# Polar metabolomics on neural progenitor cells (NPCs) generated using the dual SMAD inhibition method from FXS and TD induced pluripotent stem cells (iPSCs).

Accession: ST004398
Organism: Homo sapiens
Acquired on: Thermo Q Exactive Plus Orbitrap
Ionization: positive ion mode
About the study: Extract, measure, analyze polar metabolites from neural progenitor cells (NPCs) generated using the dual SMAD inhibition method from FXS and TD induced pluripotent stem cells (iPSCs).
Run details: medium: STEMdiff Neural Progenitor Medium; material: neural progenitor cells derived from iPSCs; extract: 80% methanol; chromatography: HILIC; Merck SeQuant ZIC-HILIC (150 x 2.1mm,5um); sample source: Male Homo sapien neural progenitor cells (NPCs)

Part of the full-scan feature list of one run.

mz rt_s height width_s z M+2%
562.344 210 7.0e4 7 - -
183.095 210 5.8e4 13 - -
205.086 210 5.3e4 13 - -
235.080 210 5.3e4 17 - -
111.075 210 4.7e4 23 - -
244.154 213 1.3e5 29 - -
270.155 213 9.4e4 30 - -
147.076 213 6.9e4 26 - -
155.093 213 5.1e4 24 - -
212.106 213 4.9e4 24 - -
398.232 214 2.0e5 145 - -
252.109 214 5.7e4 10 - -
760.461 214 5.6e4 7 - -
270.103 214 5.4e4 27 - -
680.480 214 5.0e4 26 - -
180.077 216 5.4e4 13 - -
199.169 216 4.9e4 13 - -
121.040 217 4.5e5 17 - -
139.050 217 3.8e5 20 - -
172.112 217 3.4e5 100 - -
217.104 217 2.1e5 30 - -
159.100 217 2.1e5 40 - -
320.295 217 1.9e5 24 - -
134.081 217 1.7e5 14 - -
153.066 217 1.2e5 26 - -
112.095 217 1.0e5 43 - -
106.087 217 9.2e4 26 - -
278.211 217 9.0e4 88 - -
388.254 217 8.0e4 27 - -
232.076 217 7.7e4 64 - -
259.115 217 7.6e4 16 - -
243.120 217 7.1e4 14 - -
169.097 217 6.9e4 64 - -
125.090 217 6.6e4 47 - -
216.124 217 5.8e4 39 - -
141.051 217 5.3e4 23 - -
200.093 217 4.8e4 11 - -
148.112 217 4.7e4 9 - -
211.144 217 4.6e4 7 - -
184.108 217 4.4e4 7 - -
